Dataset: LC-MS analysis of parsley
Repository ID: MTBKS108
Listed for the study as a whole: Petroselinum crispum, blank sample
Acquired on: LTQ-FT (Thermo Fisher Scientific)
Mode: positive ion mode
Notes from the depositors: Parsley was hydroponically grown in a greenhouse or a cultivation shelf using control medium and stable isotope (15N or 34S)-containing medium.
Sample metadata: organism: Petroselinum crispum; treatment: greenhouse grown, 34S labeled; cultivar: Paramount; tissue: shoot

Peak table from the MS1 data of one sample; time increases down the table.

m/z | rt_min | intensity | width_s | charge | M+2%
487.2767 | 102.60 | 6.1e4 | 13 | - | -
650.0139 | 102.60 | 4.4e4 | 9 | - | -
526.2065 | 102.60 | 4.3e4 | 15 | - | -
581.5934 | 102.60 | 4.2e4 | 15 | - | -
581.2668 | 102.60 | 4.2e4 | 13 | 1 | -
559.3172 | 102.60 | 3.7e4 | 13 | 1 | -
629.3702 | 102.60 | 3.5e4 | 13 | - | -
480.4468 | 102.60 | 3.2e4 | 12 | - | -
552.5114 | 102.60 | 2.5e4 | 25 | - | -
1381.2270 | 102.60 | 2.5e4 | 22 | - | -
646.3666 | 102.60 | 2.2e4 | 12 | - | -
597.2389 | 102.63 | 4.7e4 | 13 | - | -
526.2003 | 102.63 | 4.4e4 | 18 | - | -
613.8978 | 102.63 | 3.7e4 | 29 | - | -
1104.9938 | 102.63 | 2.5e4 | 15 | - | -
849.9986 | 102.63 | 2.1e4 | 42 | - | -
690.6286 | 102.66 | 3.2e4 | 27 | - | -
736.6729 | 102.66 | 2.9e4 | 31 | - | -
480.4409 | 102.66 | 2.5e4 | 12 | - | -
352.3216 | 102.69 | 4.8e4 | 10 | 1 | -
986.5985 | 102.69 | 3.7e4 | 18 | 1 | 15
581.6127 | 102.69 | 3.6e4 | 5 | - | -
526.2199 | 102.69 | 3.5e4 | 8 | - | -
733.4526 | 102.69 | 3.1e4 | 10 | 1 | -
480.4644 | 102.69 | 2.5e4 | 11 | - | -
867.5481 | 102.72 | 4.3e4 | 10 | 1 | -
823.5439 | 102.72 | 2.7e4 | 10 | - | -
749.4269 | 102.72 | 2.5e4 | 10 | 1 | -
600.4191 | 102.72 | 2.5e4 | 10 | - | -
602.4348 | 102.72 | 2.1e4 | 8 | - | -
533.2877 | 102.77 | 3.1e4 | 4 | - | -
649.9833 | 102.79 | 4.4e4 | 17 | - | -
535.3102 | 102.79 | 3.7e4 | 9 | - | -
556.2464 | 102.79 | 3.1e4 | 6 | - | -
963.5024 | 102.79 | 2.6e4 | 9 | 1 | -
533.3303 | 102.85 | 6.6e4 | 12 | 1 | -
443.2502 | 102.85 | 6.6e4 | 13 | 1 | -
581.5680 | 102.85 | 5.8e4 | 16 | - | -
526.1824 | 102.85 | 5.3e4 | 11 | - | -
546.3182 | 102.85 | 5.1e4 | 13 | 1 | -
942.5724 | 102.85 | 5.1e4 | 18 | 1 | 20
560.3330 | 102.85 | 4.8e4 | 17 | - | -
585.3435 | 102.85 | 4.2e4 | 13 | 1 | -
613.8764 | 102.85 | 4.2e4 | 11 | - | -
537.2448 | 102.85 | 3.9e4 | 15 | 1 | 20
736.6481 | 102.85 | 3.2e4 | 13 | - | -
552.4892 | 102.85 | 3.1e4 | 13 | - | -
536.3124 | 102.85 | 3.0e4 | 13 | 1 | -
1104.9507 | 102.85 | 2.8e4 | 18 | - | -
106.4652 | 102.85 | 2.7e4 | 12 | - | -
441.9942 | 102.85 | 2.4e4 | 11 | - | -
849.9750 | 102.85 | 2.4e4 | 15 | - | -
644.4423 | 102.85 | 2.1e4 | 13 | - | -
573.3435 | 102.87 | 9.1e4 | 10 | - | -
649.9936 | 102.87 | 3.7e4 | 16 | - | -
540.2732 | 102.87 | 3.6e4 | 15 | 1 | -
599.3596 | 102.87 | 3.5e4 | 12 | - | -
615.3547 | 102.87 | 3.1e4 | 10 | - | -
616.3376 | 102.87 | 2.6e4 | 10 | - | -
526.1860 | 102.90 | 2.5e4 | 10 | - | -
613.8817 | 102.90 | 2.2e4 | 9 | - | -
690.6107 | 102.93 | 3.2e4 | 18 | - | -
1381.1702 | 102.93 | 3.1e4 | 13 | - | -
740.4970 | 102.96 | 3.5e4 | 15 | 1 | -
621.3701 | 102.99 | 4.7e4 | 10 | - | -
578.3851 | 102.99 | 2.1e4 | 10 | 1 | -
898.5439 | 103.02 | 1.1e5 | 13 | 1 | 10
473.3058 | 103.02 | 8.4e4 | 10 | 1 | -
397.2379 | 103.02 | 3.1e4 | 8 | - | -
998.6543 | 103.02 | 2.9e4 | 9 | 1 | -
379.2273 | 103.02 | 2.8e4 | 12 | - | -
549.3699 | 103.02 | 2.7e4 | 10 | 1 | -
736.6890 | 103.02 | 2.2e4 | 10 | - | -
822.5392 | 103.07 | 3.0e4 | 21 | 1 | -
503.3037 | 103.10 | 6.5e4 | 16 | - | -
581.5800 | 103.10 | 3.3e4 | 25 | - | -
526.1930 | 103.10 | 3.1e4 | 28 | - | -
649.9989 | 103.10 | 2.9e4 | 28 | - | -
613.8889 | 103.10 | 2.9e4 | 30 | - | -
736.6636 | 103.10 | 2.3e4 | 30 | - | -
690.6263 | 103.10 | 2.0e4 | 13 | - | -
517.3238 | 103.13 | 1.1e5 | 8 | 1 | 14
488.2997 | 103.13 | 8.8e4 | 16 | 1 | 61
510.2175 | 103.13 | 6.2e4 | 12 | - | -
517.3189 | 103.13 | 6.0e4 | 16 | - | -
493.2350 | 103.13 | 4.2e4 | 14 | - | -
1381.1944 | 103.13 | 2.6e4 | 16 | - | -
919.4730 | 103.13 | 2.3e4 | 17 | - | -
552.5010 | 103.13 | 2.1e4 | 23 | - | -
399.2235 | 103.15 | 5.0e4 | 12 | - | -
502.2947 | 103.15 | 4.9e4 | 12 | - | -
529.3168 | 103.15 | 4.5e4 | 12 | - | -
572.3323 | 103.15 | 4.2e4 | 12 | - | -
516.3097 | 103.15 | 4.0e4 | 12 | - | -
541.3170 | 103.15 | 2.9e4 | 10 | 1 | -
558.3179 | 103.15 | 2.5e4 | 12 | - | -
493.2223 | 103.15 | 2.5e4 | 12 | - | -
491.2846 | 103.15 | 2.3e4 | 12 | 1 | -
502.2812 | 103.15 | 2.0e4 | 16 | - | -
494.2434 | 103.18 | 9.8e4 | 7 | - | -
488.3019 | 103.18 | 9.0e4 | 7 | 1 | 60
488.2675 | 103.18 | 6.0e4 | 12 | 1 | 24
536.3958 | 103.18 | 2.9e4 | 16 | 1 | -
509.2092 | 103.18 | 2.9e4 | 14 | - | -
489.2666 | 103.18 | 2.7e4 | 12 | - | -
489.2980 | 103.18 | 2.4e4 | 10 | - | -
597.2724 | 103.24 | 3.1e4 | 11 | - | -
577.3410 | 103.24 | 2.4e4 | 16 | - | -
554.4061 | 103.24 | 2.1e4 | 13 | 1 | -
563.2667 | 103.27 | 6.5e4 | 16 | 1 | -
920.5547 | 103.27 | 2.2e4 | 23 | - | -
513.2984 | 103.31 | 5.5e4 | 10 | 1 | -
704.5245 | 103.31 | 2.3e4 | 34 | - | -
522.3587 | 103.34 | 2.4e4 | 11 | - | -
526.2007 | 103.40 | 2.6e4 | 43 | - | -
581.5881 | 103.40 | 2.6e4 | 32 | - | -
655.3778 | 103.43 | 8.4e4 | 18 | 1 | 11
617.4047 | 103.43 | 5.1e4 | 19 | 1 | 9
451.2850 | 103.43 | 2.1e4 | 11 | - | -
1255.8209 | 103.46 | 2.1e4 | 11 | 1 | -
810.4906 | 103.52 | 1.0e5 | 17 | 1 | 8
444.2550 | 103.52 | 4.3e4 | 13 | - | -
581.5693 | 103.52 | 3.4e4 | 13 | - | -
526.1818 | 103.52 | 3.3e4 | 6 | - | -
337.1864 | 103.52 | 3.2e4 | 13 | - | -
205.1953 | 103.52 | 2.8e4 | 19 | 1 | -
613.8770 | 103.52 | 2.5e4 | 11 | - | -
533.3207 | 103.52 | 2.2e4 | 17 | - | -
736.6466 | 103.52 | 2.1e4 | 11 | - | -
458.2792 | 103.55 | 1.1e5 | 13 | 1 | 7
514.3057 | 103.55 | 1.1e5 | 13 | 1 | 14
445.2629 | 103.55 | 1.1e5 | 11 | 1 | 18
746.5226 | 103.55 | 5.2e4 | 26 | 1 | -
581.5968 | 103.55 | 3.8e4 | 13 | - | -
500.3265 | 103.55 | 3.7e4 | 13 | - | -
650.0196 | 103.55 | 3.2e4 | 17 | - | -
613.9069 | 103.55 | 3.0e4 | 11 | - | -
736.6864 | 103.55 | 2.4e4 | 17 | - | -
631.4013 | 103.55 | 2.4e4 | 48 | - | -
690.6443 | 103.55 | 2.4e4 | 21 | - | -
633.4167 | 103.58 | 3.5e4 | 50 | - | -
480.4509 | 103.58 | 2.5e4 | 17 | - | -
1381.2294 | 103.58 | 2.5e4 | 35 | - | -
601.4003 | 103.61 | 2.2e4 | 12 | - | -
1381.1730 | 103.61 | 2.1e4 | 15 | - | -
600.4290 | 103.65 | 3.9e4 | 33 | - | -
581.6125 | 103.65 | 2.3e4 | 8 | - | -
650.0358 | 103.65 | 2.1e4 | 12 | - | -
526.2140 | 103.71 | 2.6e4 | 11 | - | -
536.1664 | 103.74 | 1.0e5 | 31 | 1 | 23
557.0959 | 103.74 | 7.0e4 | 33 | 1 | -
766.4643 | 103.77 | 9.0e4 | 15 | 1 | 8
537.1656 | 103.77 | 3.3e4 | 28 | - | -
581.5826 | 103.81 | 2.9e4 | 15 | - | -
661.4118 | 103.84 | 5.6e4 | 35 | - | -
559.0930 | 103.84 | 2.3e4 | 33 | - | -
480.4254 | 103.87 | 2.3e4 | 14 | - | -
119.8845 | 103.87 | 2.1e4 | 6 | - | -
488.2900 | 103.90 | 7.4e4 | 16 | 1 | -
597.3954 | 103.90 | 2.8e4 | 14 | 1 | -
581.5950 | 103.93 | 3.2e4 | 10 | - | -
526.2062 | 103.93 | 2.8e4 | 8 | - | -
662.4151 | 103.93 | 2.5e4 | 37 | - | -
650.0152 | 103.93 | 2.5e4 | 12 | - | -
736.6835 | 103.93 | 2.1e4 | 20 | - | -
649.4117 | 103.97 | 3.2e4 | 43 | 1 | -
649.9832 | 103.97 | 2.6e4 | 18 | - | -
526.1809 | 103.97 | 2.5e4 | 8 | - | -
722.4376 | 104.07 | 4.9e4 | 16 | 1 | -
645.4167 | 104.07 | 4.2e4 | 26 | - | -
581.5775 | 104.07 | 2.7e4 | 14 | - | -
649.9956 | 104.07 | 2.5e4 | 12 | - | -
808.5593 | 104.14 | 5.7e4 | 15 | 1 | 10
780.5284 | 104.17 | 2.4e4 | 22 | - | -
947.5167 | 104.23 | 5.4e4 | 28 | 1 | 14
459.3264 | 104.23 | 3.6e4 | 13 | 1 | -
931.5418 | 104.26 | 7.0e4 | 28 | 1 | 16
526.2158 | 104.29 | 2.6e4 | 26 | - | -
926.5435 | 104.33 | 3.7e4 | 24 | 1 | 14
526.1994 | 104.33 | 2.1e4 | 46 | - | -
585.4526 | 104.36 | 4.7e4 | 18 | 1 | 9
678.4115 | 104.36 | 2.4e4 | 17 | 1 | -
613.9143 | 104.36 | 2.1e4 | 26 | - | -
487.3215 | 104.39 | 9.2e4 | 15 | 1 | 5
563.3857 | 104.39 | 7.1e4 | 17 | 1 | -
1047.6157 | 104.39 | 6.8e4 | 15 | 1 | 27
411.2536 | 104.39 | 6.4e4 | 15 | 1 | -
606.4168 | 104.39 | 5.3e4 | 15 | 1 | -
393.2430 | 104.39 | 4.6e4 | 15 | 1 | -
592.4012 | 104.39 | 4.6e4 | 15 | 1 | 8
578.4219 | 104.39 | 3.1e4 | 17 | 1 | -
527.3020 | 104.39 | 2.7e4 | 22 | 1 | -
1031.5867 | 104.39 | 2.4e4 | 15 | 1 | 26
526.2053 | 104.43 | 2.5e4 | 16 | - | -
650.0139 | 104.43 | 2.3e4 | 12 | - | -
522.3591 | 104.47 | 4.6e4 | 16 | 1 | -
581.5763 | 104.50 | 2.7e4 | 12 | - | -
526.1900 | 104.50 | 2.5e4 | 12 | - | -
616.4089 | 104.54 | 3.6e4 | 20 | - | -
565.4052 | 104.57 | 3.5e4 | 16 | 1 | -
